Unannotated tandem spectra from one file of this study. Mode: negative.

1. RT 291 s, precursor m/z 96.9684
strong (>30%): 78.9577
medium (5-30%): 96.9681

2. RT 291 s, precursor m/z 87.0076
strong (>30%): 87.0074
medium (5-30%): 59.0127
weak (<5%): 64.9887 77.8835

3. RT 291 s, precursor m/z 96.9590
strong (>30%): 78.9577
medium (5-30%): 96.9589

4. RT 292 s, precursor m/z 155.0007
strong (>30%): 59.0127 78.9577 96.9681
medium (5-30%): 111.0804 136.9166

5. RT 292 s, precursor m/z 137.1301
strong (>30%): 93.0338 108.0207 137.1303
medium (5-30%): 78.9579
weak (<5%): 91.0414 94.0291 94.0369 99.9250

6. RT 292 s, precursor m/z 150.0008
strong (>30%): 150.0000
weak (<5%): 149.9724 150.0296

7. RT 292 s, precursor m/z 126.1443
strong (>30%): 126.1444
weak (<5%): 125.1374 126.0593

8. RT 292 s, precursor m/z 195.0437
strong (>30%): 78.9577 89.0203 96.9681 112.0136 113.0207 114.0258 160.8410
medium (5-30%): 60.0521 76.0020 80.9734 87.0405 88.0136 88.0473 89.0538 90.0263 130.9915 132.0373 151.1125 176.8949 178.0488 195.0461
weak (<5%): 59.0126 66.0336 75.0076 79.9558 123.0803 158.9246 176.9344

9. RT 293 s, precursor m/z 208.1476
strong (>30%): 126.1445
medium (5-30%): 59.0128 96.9681 125.1376
weak (<5%): 126.0594 127.1482 150.0002

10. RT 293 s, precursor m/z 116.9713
strong (>30%): 99.9247
weak (<5%): 100.9251

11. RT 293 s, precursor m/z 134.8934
strong (>30%): 92.0247 134.8926
medium (5-30%): 91.0543 107.0355
weak (<5%): 65.0133 99.9247 107.0483

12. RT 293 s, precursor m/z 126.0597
strong (>30%): 126.1444
medium (5-30%): 125.1376
weak (<5%): 126.0593

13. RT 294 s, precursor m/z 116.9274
strong (>30%): 116.9270
medium (5-30%): 99.9248
weak (<5%): 100.9252

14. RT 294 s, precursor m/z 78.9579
strong (>30%): 78.9577

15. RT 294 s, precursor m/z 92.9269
strong (>30%): 92.9269
medium (5-30%): 59.0128 65.0134
weak (<5%): 66.0337

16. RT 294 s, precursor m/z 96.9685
strong (>30%): 78.9577
medium (5-30%): 96.9681

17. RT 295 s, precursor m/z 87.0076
strong (>30%): 87.0074
medium (5-30%): 59.0127
weak (<5%): 56.9324

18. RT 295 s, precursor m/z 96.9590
strong (>30%): 78.9577
medium (5-30%): 96.9589

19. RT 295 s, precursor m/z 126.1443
strong (>30%): 126.1444
medium (5-30%): 125.1375
weak (<5%): 126.0595

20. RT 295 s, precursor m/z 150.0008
strong (>30%): 150.0000
weak (<5%): 149.0598 149.9724 150.0237 150.0296

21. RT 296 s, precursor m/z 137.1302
strong (>30%): 93.0338 108.0207 137.1303
medium (5-30%): 78.9577
weak (<5%): 91.0414 94.0291 94.0369 99.9247 109.0280

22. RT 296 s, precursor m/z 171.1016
strong (>30%): 171.1028
medium (5-30%): 89.0231 127.1113
weak (<5%): 57.0337 59.0128 71.0492 78.9578 83.0494 96.9681 99.0799 99.9250 109.0646 115.9200 125.0956 127.0761 153.0900

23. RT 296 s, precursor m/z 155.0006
strong (>30%): 59.0127 78.9577 96.9681
medium (5-30%): 111.0803 136.9167

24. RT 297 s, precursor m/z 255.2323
strong (>30%): 255.2321
weak (<5%): 59.0129 78.9579 194.9386 196.8930 219.8462

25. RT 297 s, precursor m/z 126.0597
strong (>30%): 126.1444
medium (5-30%): 125.1376
weak (<5%): 126.0592

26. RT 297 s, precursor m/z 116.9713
strong (>30%): 99.9247
medium (5-30%): 100.9253

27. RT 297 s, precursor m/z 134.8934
strong (>30%): 92.0239 134.8929
medium (5-30%): 107.0357
weak (<5%): 91.0545 99.9248 107.0484

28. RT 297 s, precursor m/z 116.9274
strong (>30%): 116.9269
medium (5-30%): 99.9247
weak (<5%): 100.9252

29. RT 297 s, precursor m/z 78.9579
strong (>30%): 78.9577

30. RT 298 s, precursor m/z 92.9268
strong (>30%): 92.9269
medium (5-30%): 59.0127 65.0133
weak (<5%): 87.0955

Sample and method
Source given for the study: Rattus norvegicus
Acquired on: Thermo Q Exactive HF-X Orbitrap
Method: negative ion mode, reversed phase HSS T3
Sample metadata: chromatography: Reversed phase; ACQUITY UPLC HSS T3 (100 x 2.1mm,1.8um); material: Rat H9C2 cell line
Dataset: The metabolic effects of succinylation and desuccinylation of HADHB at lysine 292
